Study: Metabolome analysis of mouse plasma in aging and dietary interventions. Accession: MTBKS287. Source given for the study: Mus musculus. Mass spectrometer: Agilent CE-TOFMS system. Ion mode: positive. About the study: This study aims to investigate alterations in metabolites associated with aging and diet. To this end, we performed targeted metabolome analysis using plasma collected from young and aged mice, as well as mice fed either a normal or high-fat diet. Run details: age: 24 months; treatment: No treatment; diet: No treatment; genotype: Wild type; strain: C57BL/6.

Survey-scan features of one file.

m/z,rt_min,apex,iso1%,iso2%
66.526,36.23,4.8e3,-,-
103.074,36.24,4.2e3,-,-
107.069,36.24,4.0e3,-,-
66.879,36.26,3.3e3,-,-
67.470,36.26,2.3e3,-,-
125.043,36.27,2.4e3,-,-
175.132,36.28,7.0e3,-,-
94.057,36.28,2.4e3,-,-
360.244,36.29,6.4e3,-,-
73.064,36.30,6.1e3,-,-
354.290,36.30,5.6e3,-,-
219.054,36.30,4.6e3,-,-
135.028,36.30,3.6e3,-,-
209.037,36.30,3.0e3,-,-
165.063,36.31,6.8e3,-,-
161.047,36.31,4.3e3,-,-
67.002,36.31,2.9e3,-,-
67.214,36.31,2.9e3,-,-
182.033,36.31,2.6e3,-,-
97.211,36.31,2.3e3,-,-
163.009,36.33,3.9e3,-,-
67.026,36.34,3.0e3,-,-
66.160,36.35,1.3e4,-,-
385.291,36.35,2.3e3,-,-
116.996,36.36,4.7e3,-,-
354.282,36.36,4.7e3,-,-
66.530,36.37,5.0e3,-,-
179.036,36.37,3.1e3,-,-
67.304,36.40,2.6e3,-,-
66.841,36.41,3.6e3,-,-
175.136,36.44,4.3e3,-,-
203.078,36.44,2.4e3,-,-
68.076,36.45,2.7e3,-,-
68.020,36.46,4.0e3,-,-
66.371,36.47,6.5e3,-,-
66.474,36.47,5.2e3,-,-
182.032,36.47,2.4e3,-,-
64.020,36.48,2.8e3,-,-
153.007,36.50,5.9e3,-,-
134.997,36.50,5.6e3,-,-
153.035,36.51,6.1e3,-,-
66.766,36.51,3.8e3,-,-
179.031,36.51,3.2e3,-,-
195.035,36.51,2.9e3,-,-
134.035,36.51,2.6e3,-,-
129.033,36.53,9.6e3,-,-
68.020,36.54,4.1e3,-,-
355.281,36.55,6.3e3,-,-
67.408,36.55,2.4e3,-,-
66.291,36.56,7.1e3,-,-
67.021,36.56,3.1e3,-,-
64.017,36.56,2.7e3,-,-
163.001,36.57,3.8e3,-,-
385.298,36.57,2.3e3,-,-
177.021,36.58,3.0e3,-,-
84.962,36.58,2.9e3,-,-
87.081,36.58,2.5e3,-,-
207.025,36.59,6.6e3,-,-
174.993,36.59,5.3e3,-,-
66.028,36.60,8.3e3,-,-
66.211,36.61,9.6e3,-,-
55.037,36.61,9.1e3,-,-
67.238,36.64,2.7e3,-,-
65.968,36.65,9.0e3,-,-
66.024,36.65,8.6e3,-,-
413.331,36.67,3.1e3,-,-
66.625,36.69,4.5e3,-,-
66.493,36.70,5.2e3,-,-
219.034,36.70,2.3e3,-,-
67.427,36.71,2.3e3,-,-
249.088,36.73,4.5e3,-,-
181.062,36.74,9.3e3,-,-
267.234,36.74,2.5e3,-,-
63.045,36.76,5.5e3,-,-
199.071,36.76,2.5e3,-,-
293.071,36.77,1.0e4,-,-
109.051,36.77,3.5e3,-,-
187.037,36.78,5.4e3,-,-
97.171,36.78,5.2e3,-,-
97.202,36.78,3.3e3,-,-
83.149,36.78,2.8e3,-,-
225.040,36.79,6.5e3,-,-
177.059,36.79,3.0e3,-,-
65.846,36.80,1.1e4,-,-
108.066,36.80,5.3e3,-,-
107.072,36.80,3.8e3,-,-
123.066,36.80,2.9e3,-,-
205.031,36.81,1.1e4,-,-
203.054,36.81,7.1e3,-,-
135.007,36.81,4.5e3,-,-
296.074,36.81,2.5e3,-,-
235.069,36.83,7.0e3,22,-
223.041,36.83,5.2e3,-,-
249.050,36.83,4.4e3,25,-
192.052,36.83,4.0e3,-,-
294.075,36.83,3.1e3,-,-
128.996,36.83,3.1e3,-,-
265.026,36.84,7.8e3,-,-
207.025,36.84,6.4e3,-,-
131.032,36.84,3.5e3,-,-
